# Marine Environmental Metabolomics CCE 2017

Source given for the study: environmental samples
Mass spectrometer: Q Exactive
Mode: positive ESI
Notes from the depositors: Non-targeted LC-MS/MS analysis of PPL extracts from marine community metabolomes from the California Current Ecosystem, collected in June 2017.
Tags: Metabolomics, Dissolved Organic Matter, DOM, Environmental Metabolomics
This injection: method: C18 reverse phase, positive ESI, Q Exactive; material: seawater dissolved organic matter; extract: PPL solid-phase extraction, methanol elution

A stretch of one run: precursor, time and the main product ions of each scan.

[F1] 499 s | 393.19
strong (>30%): 157.1018 159.0807 213.0912 255.1386 269.1542 315.1590 329.1748 361.1644 375.2194 393.1914

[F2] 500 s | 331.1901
strong (>30%): 313.1797 331.1904
medium (5-30%): 119.0853 211.1123 225.1275 271.1333 285.1486 285.1851 295.1699 313.1430

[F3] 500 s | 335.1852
strong (>30%): 133.1017 145.1011 157.1018 229.1231 243.1373 257.1541 271.1696 289.1796 317.1753 335.1847

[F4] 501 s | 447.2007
strong (>30%): 95.0855 109.0651 109.1014 119.0856 121.1015 133.1012 161.0956 193.0863 424.0575 429.2321

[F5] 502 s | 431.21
strong (>30%): 81.0701 95.0858 99.0443 105.0701 119.0859 157.1005 171.1171 367.1903 395.1852 413.1950

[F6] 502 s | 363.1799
strong (>30%): 345.1700 363.1797
medium (5-30%): 229.1221 257.1526 267.1378 271.1694 285.1489 299.1637 303.1596 331.1540

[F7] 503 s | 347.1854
strong (>30%): 283.1687 301.1798 329.1746 347.1843
medium (5-30%): 119.0855 145.1010 157.1013 171.1167 269.1183 287.1642

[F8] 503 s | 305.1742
strong (>30%): 259.1694 287.1640 305.1741
medium (5-30%): 133.1015 159.1172 171.1165 199.1483 245.1171 245.1539 269.1536

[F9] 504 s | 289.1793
strong (>30%): 187.1119 271.1697 289.1798
medium (5-30%): 157.1010 159.1167 173.0963 229.1221 243.1378 243.1743 271.1331

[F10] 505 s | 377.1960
strong (>30%): 299.1641 359.1859 377.1954
medium (5-30%): 107.0857 157.1014 257.1166 313.1797 327.1591 331.1893 341.1741

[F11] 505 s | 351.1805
strong (>30%): 121.1010 171.1169 185.1323 235.1331 273.1487 287.1699 287.2003 319.1539 333.1696 351.1788

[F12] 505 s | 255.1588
strong (>30%): 195.1381
medium (5-30%): 95.0856 109.1013 135.0805 137.0962 139.0755 149.1327 151.1483 167.1432 255.1593

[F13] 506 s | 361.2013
strong (>30%): 127.0391 361.2017
medium (5-30%): 99.0442 159.1171 255.1020 269.1537 273.1123 311.1638 329.1746 343.1914

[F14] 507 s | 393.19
strong (>30%): 315.1584 343.1540 361.1650 393.1911
medium (5-30%): 109.0649 273.1488 283.1327 287.1648 297.1481 375.1794

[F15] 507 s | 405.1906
strong (>30%): 405.1891
medium (5-30%): 107.0858 119.0856 145.1012 271.1321 327.1589 341.1742 345.1715 373.1649 387.1791

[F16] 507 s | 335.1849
strong (>30%): 187.1116 229.1230 257.1533 271.1689 289.1789 299.1638 317.1746 335.1849
medium (5-30%): 171.1167 215.1066

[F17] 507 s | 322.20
strong (>30%): 287.1639
medium (5-30%): 119.0856 187.1120 227.1438 241.1595 269.1530 305.1740 322.2023
weak (<5%): 83.0492 105.0702

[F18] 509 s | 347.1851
strong (>30%): 283.1695 301.1799 329.1748 347.1848
medium (5-30%): 93.0701 107.0856 199.1107 269.1530 297.1204 311.1636

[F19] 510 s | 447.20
strong (>30%): 81.0701 95.0855 119.0857 173.0960 177.0917 205.0859 223.1131 415.1749 429.1838 429.2349

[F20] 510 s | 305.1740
strong (>30%): 259.1698 287.1639 305.1734
medium (5-30%): 157.1009 159.1169 199.1108 227.1442 241.1592 245.1178 245.1536

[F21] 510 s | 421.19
strong (>30%): 421.1851
medium (5-30%): 107.0857 119.0860 157.1017 159.1170 223.1131 329.1401 343.1528 389.1585 403.2122

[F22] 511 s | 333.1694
strong (>30%): 315.1587 333.1682
medium (5-30%): 119.0858 171.1167 227.1429 269.1542 273.1489 287.1641 287.1997 315.1956

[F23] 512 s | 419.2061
strong (>30%): 113.0599
medium (5-30%): 81.0701 119.0858 135.0809 157.1009 183.1169 323.1642 341.1750 387.1799 401.1965

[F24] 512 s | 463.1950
strong (>30%): 463.1969
medium (5-30%): 109.0649 113.0600 121.1012 133.1015 159.1171 161.0960 184.0728 431.1706 447.3481

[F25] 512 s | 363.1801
strong (>30%): 345.1703 363.1793
medium (5-30%): 243.1382 257.1531 285.1479 299.1637 303.1591 317.1749 327.1586 331.1540

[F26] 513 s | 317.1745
strong (>30%): 317.1743
medium (5-30%): 119.0859 171.1168 173.0960 211.1117 211.1488 257.1165 257.1535 271.1693 299.1642

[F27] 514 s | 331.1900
strong (>30%): 113.0598
medium (5-30%): 119.0856 183.1174 225.1275 253.1228 271.1353 271.1661 285.1851 313.1794 331.1898

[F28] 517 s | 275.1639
strong (>30%): 215.1435 275.1640
medium (5-30%): 119.0859 145.1018 159.0811 159.1167 173.0968 215.1076 229.1234 229.1589

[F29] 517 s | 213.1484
strong (>30%): 83.0857 195.1381
medium (5-30%): 121.1012 125.0599 135.1169 139.0755 139.1119 149.1327 177.1275 213.1467

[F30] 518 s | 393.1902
strong (>30%): 119.0858 157.1013 241.1222 255.1380 301.1422 315.1577 333.1684 357.1688 361.1645 375.1800

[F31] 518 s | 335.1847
strong (>30%): 97.0285 233.1175 303.1588 317.1749 335.1849
medium (5-30%): 205.1222 257.1534 289.1795 299.2004 317.2115

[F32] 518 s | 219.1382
strong (>30%): 177.0912 219.1382
medium (5-30%): 121.0648 149.0604 149.0966 159.0807 159.1173 163.0756 164.0834 191.1066

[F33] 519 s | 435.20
strong (>30%): 95.0494 107.0857 119.0858 121.1012 131.0855 133.1013 145.1014 157.1012 399.1784 403.1743

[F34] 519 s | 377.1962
strong (>30%): 299.1643 345.1704 359.1855 377.1954
medium (5-30%): 119.0857 145.1014 173.0957 271.1696 317.1751 327.1601

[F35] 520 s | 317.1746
strong (>30%): 317.1737
medium (5-30%): 107.0857 121.1015 145.1016 157.1012 197.1327 239.1439 257.1545 271.1695 299.1646

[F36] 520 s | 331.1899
strong (>30%): 313.1790 331.1895
medium (5-30%): 107.0854 119.0858 211.1118 225.1279 271.1700 285.1851 295.1695 313.1416

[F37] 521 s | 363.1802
strong (>30%): 285.1483 345.1702 363.1789
medium (5-30%): 119.0859 183.1170 243.1385 299.1632 327.1580 331.1543 345.2074

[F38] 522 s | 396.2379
strong (>30%): 83.0493 95.0491 121.1013 165.0912
medium (5-30%): 95.0857 123.0805 137.0965 139.1117 179.1432 396.2394

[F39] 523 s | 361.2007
strong (>30%): 127.0391 361.2014
medium (5-30%): 81.0702 171.1165 241.1215 269.1539 273.1124 311.1642 329.1746 343.1913

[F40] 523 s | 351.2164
strong (>30%): 235.1330
medium (5-30%): 175.1121 199.1112 207.1380 217.1225 259.1331 273.1497 287.2013 351.2170
weak (<5%): 241.1227

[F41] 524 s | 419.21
strong (>30%): 419.2160
medium (5-30%): 105.0696 107.0857 121.0649 133.1013 145.1015 341.1743 383.1858 387.1806 401.1943

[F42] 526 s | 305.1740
strong (>30%): 259.1692 287.1638 305.1734
medium (5-30%): 151.0755 157.1013 159.1176 171.1169 203.1078 241.1586 245.1542

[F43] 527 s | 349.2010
strong (>30%): 145.1012 173.0966 229.1225 271.1333 271.1692 285.1845 289.1422 303.1954 331.1900 349.2006

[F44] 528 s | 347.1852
strong (>30%): 287.1277 301.1797 329.1748 347.1848
medium (5-30%): 157.1013 227.1060 269.1533 273.1117 283.1690 311.1629

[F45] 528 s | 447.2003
strong (>30%): 447.2021
medium (5-30%): 95.0855 107.0857 119.0852 121.1010 145.1016 157.1015 159.1170 173.0966 397.2001

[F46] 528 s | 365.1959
strong (>30%): 145.1013 187.1118 227.1068 227.1432 287.1639 301.1794 315.1584 333.1690 347.1859 365.1945

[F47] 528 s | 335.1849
strong (>30%): 133.1014 215.1432 229.1581 243.1382 257.1538 271.1695 275.1649 289.1792 317.1742 335.1835

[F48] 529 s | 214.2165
strong (>30%): 214.2167
medium (5-30%): 81.0701 83.0857 95.0856 97.1012 109.1013
weak (<5%): 123.1169 149.9401 184.2057 196.2061

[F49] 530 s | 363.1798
strong (>30%): 363.1784
medium (5-30%): 119.0856 173.0961 199.1121 225.1277 285.1483 303.1584 331.1549 345.1740 345.2047

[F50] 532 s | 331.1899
strong (>30%): 313.1796 331.1899
medium (5-30%): 107.0857 119.0859 159.1197 211.1488 225.1279 229.1227 271.1687 285.1849

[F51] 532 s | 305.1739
strong (>30%): 287.1639 305.1739
medium (5-30%): 157.1015 161.0963 227.1436 241.1582 245.1173 245.1539 259.1688 269.1542

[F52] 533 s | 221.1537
strong (>30%): 121.1013 123.0806 147.1170 163.1119 165.0912 189.1275 221.1539
medium (5-30%): 119.0857 161.1328 171.1171

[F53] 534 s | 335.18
strong (>30%): 121.1012 133.1017 157.1013 159.1171 187.1118 257.1530 261.1485 303.1584 317.1746 335.1841

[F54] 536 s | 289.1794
strong (>30%): 149.0600 271.1692 289.1795
medium (5-30%): 121.1010 145.1016 159.1169 191.1067 229.1221 229.1588 243.1749

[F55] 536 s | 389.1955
strong (>30%): 389.1942
medium (5-30%): 95.0856 119.0856 145.1012 283.1693 311.1647 329.1741 343.1901 357.1700 371.1851

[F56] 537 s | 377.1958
strong (>30%): 145.1009 257.1543 299.1643 359.1855 377.1948
medium (5-30%): 119.0857 171.1169 285.1481 331.1891 345.1695

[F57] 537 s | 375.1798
strong (>30%): 375.1785
medium (5-30%): 107.0857 109.0648 121.1015 133.1011 159.0807 269.1543 325.1433 343.1533 357.2059

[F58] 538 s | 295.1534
strong (>30%): 235.1326 249.1485 263.1278 295.1534
medium (5-30%): 175.1120 189.1278 193.1222 203.1064 217.1226 277.1434

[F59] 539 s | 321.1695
strong (>30%): 119.0857 133.1011 159.1174 201.1286 243.1377 303.1591 303.1949 321.1683
medium (5-30%): 145.1010 215.1434

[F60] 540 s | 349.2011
strong (>30%): 331.1898 349.1999
medium (5-30%): 81.0701 95.0854 107.0854 119.0858 229.1234 243.1382 271.1693 285.1853

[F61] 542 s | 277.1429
strong (>30%): 165.0914 189.0911 203.1062 217.1230 231.1383 241.1223 259.1329 277.1433
medium (5-30%): 213.1277 215.1061

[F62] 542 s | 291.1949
strong (>30%): 273.1847 291.1951
medium (5-30%): 133.1013 171.1168 175.1120 203.1434 213.1636 229.1590 231.1745 255.1746

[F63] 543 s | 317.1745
strong (>30%): 317.1739
medium (5-30%): 119.0857 133.1014 157.1012 159.1172 183.1172 211.1485 257.1540 271.1689 299.1640

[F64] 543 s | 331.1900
strong (>30%): 285.1850 313.1796 331.1901
medium (5-30%): 107.0854 145.1016 157.1014 211.1118 225.1277 267.1748 271.1691

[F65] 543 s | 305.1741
strong (>30%): 245.1532 259.1691 287.1641 305.1732
medium (5-30%): 115.0392 157.1012 159.1173 171.1163 227.1425 273.1122

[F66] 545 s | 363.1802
strong (>30%): 129.0547 331.1910 363.1782
medium (5-30%): 159.1172 187.1119 215.1073 243.1387 271.1687 285.1482 345.2072

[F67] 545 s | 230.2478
strong (>30%): 212.2375
medium (5-30%): 83.0857 97.1013 230.2482

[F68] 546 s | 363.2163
strong (>30%): 129.0547 363.2173
medium (5-30%): 101.0600 159.1171 187.1117 215.1073 271.1693 275.1280 331.1906 345.2064

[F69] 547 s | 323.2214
strong (>30%): 91.0542 105.0699 119.0856 121.1012 133.1012 135.1168 147.1169 213.1639 231.1745 323.2215

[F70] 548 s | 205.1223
strong (>30%): 205.1226
medium (5-30%): 113.9639 119.0857 131.0854 131.9743 145.1015 159.1169 163.1119 172.0883 187.1118

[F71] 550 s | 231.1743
strong (>30%): 147.1171 213.1641 231.1745
medium (5-30%): 105.0699 131.0857 133.1012 145.1012 157.1013 171.1171 213.2405

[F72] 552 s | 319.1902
strong (>30%): 259.1328 273.1851 301.1800 319.1899
medium (5-30%): 107.0857 157.1015 171.1171 199.1120 287.1644 301.1428

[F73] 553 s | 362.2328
strong (>30%): 174.0916 192.1021 210.1127
medium (5-30%): 88.0395 91.0543 129.0701 175.0755 344.2233 362.2356
weak (<5%): 105.0700

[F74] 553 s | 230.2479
strong (>30%): 212.2375
medium (5-30%): 83.0857 97.1012 230.2481

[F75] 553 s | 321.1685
strong (>30%): 321.1677
medium (5-30%): 107.0854 133.1018 145.1014 187.1112 201.1276 261.1479 275.1639 303.1587 303.1949

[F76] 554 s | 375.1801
strong (>30%): 375.1780
medium (5-30%): 105.0701 149.0967 157.1014 255.1387 297.1485 297.1836 343.1544 357.1696 357.2075

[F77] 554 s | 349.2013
strong (>30%): 93.0699 119.0856 133.1009 145.1012 159.1170 173.1331 215.1801 239.1793 331.1903 349.2004

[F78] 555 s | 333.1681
strong (>30%): 315.1958 333.1675
medium (5-30%): 107.0857 157.1016 159.1170 171.1172 213.1278 273.1848 297.1842 315.1573

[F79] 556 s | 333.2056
strong (>30%): 213.1277 241.1236 259.1332 273.1488 287.1639 315.1587 315.1960 333.2066
medium (5-30%): 107.0857 157.1016

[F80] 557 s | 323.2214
strong (>30%): 91.0543 105.0699 119.0856 121.1012 131.0856 133.1012 147.1169 213.1639 231.1745 323.2215

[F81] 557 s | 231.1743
strong (>30%): 147.1170 213.1640 231.1745
medium (5-30%): 91.0542 105.0699 119.0858 131.0857 133.1013 145.1014 171.1170

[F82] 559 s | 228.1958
strong (>30%): 81.0701 83.0857 95.0856 97.1013 109.1013 175.1483
medium (5-30%): 119.0857 133.1013 147.1169 193.1588

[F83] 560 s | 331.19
strong (>30%): 285.1845 313.1796 331.1899
medium (5-30%): 93.0702 98.9842 119.0858 145.1012 183.1168 271.1338 271.1689

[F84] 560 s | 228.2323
strong (>30%): 228.2324
medium (5-30%): 81.0701 83.0857 95.0856 97.1013 109.1013
weak (<5%): 123.1168 163.9403 175.1483 210.2219

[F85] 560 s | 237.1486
strong (>30%): 113.0234
medium (5-30%): 83.0857 85.0286 95.0856 109.0649 125.1326 137.0598 141.0547 155.0705 237.1485

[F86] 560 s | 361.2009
strong (>30%): 361.2011
medium (5-30%): 127.0391 137.0963 151.0756 181.0860 189.1281 259.1324 269.1535 283.1688 343.1913

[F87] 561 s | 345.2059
strong (>30%): 345.2051
medium (5-30%): 81.0700 109.0649 145.1015 165.0915 171.1171 211.1121 225.1279 285.1483 327.1954

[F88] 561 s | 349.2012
strong (>30%): 109.0648 119.0855 121.1014 145.1012 171.1172 229.1222 271.1694 317.1375 331.1902 349.2013

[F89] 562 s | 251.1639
strong (>30%): 109.1014 191.1431 219.1384 233.1539 251.1643
medium (5-30%): 107.0857 131.0854 135.0806 145.1017 191.1073

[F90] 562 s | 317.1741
strong (>30%): 317.1738
medium (5-30%): 101.0598 119.0855 157.1015 215.1443 257.1537 271.1697 271.2032 299.1638 299.2000

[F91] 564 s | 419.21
strong (>30%): 419.2122
medium (5-30%): 93.0702 95.0854 107.0859 109.1016 119.0858 133.1014 145.1016 313.1800 383.1821

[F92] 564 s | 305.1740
strong (>30%): 305.1743
medium (5-30%): 157.1015 171.1171 185.1328 189.0912 227.1431 231.1021 245.1536 259.1691 287.1643

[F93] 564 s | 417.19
strong (>30%): 417.1850
medium (5-30%): 95.0850 119.0854 121.1011 133.1008 157.1007 173.0955 353.2081 385.1600
weak (<5%): 185.1320

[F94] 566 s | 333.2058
strong (>30%): 149.0963
medium (5-30%): 107.0856 109.0650 121.1014 156.0364 157.1016 197.1329 255.1745 287.1277 333.2067

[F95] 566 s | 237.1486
strong (>30%): 159.1171 161.1327 205.1225 219.1383
medium (5-30%): 119.0856 131.0856 133.1012 177.1275 187.1119 191.1432

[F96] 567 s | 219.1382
strong (>30%): 219.1382
medium (5-30%): 159.1170 177.0912 187.1119 190.0989 204.1147
weak (<5%): 151.0755 188.1196 189.0910 191.1431

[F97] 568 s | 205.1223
strong (>30%): 131.0856 159.1170 205.1225
medium (5-30%): 105.0700 119.0856 144.0934 149.0962 161.1326 177.1275 187.1118

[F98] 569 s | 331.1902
strong (>30%): 313.1797 331.1897
medium (5-30%): 119.0859 131.0856 171.1172 253.1595 271.1368 271.1675 285.1853 295.1706

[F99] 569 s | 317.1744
strong (>30%): 317.1740
medium (5-30%): 105.0699 107.0856 109.1013 119.0856 137.0961 143.0342 171.1168 271.1696 299.1637

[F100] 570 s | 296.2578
strong (>30%): 81.0701 278.2478
medium (5-30%): 80.0497 82.0652 86.0601 93.0699 95.0858 109.1014 119.0857 121.1013
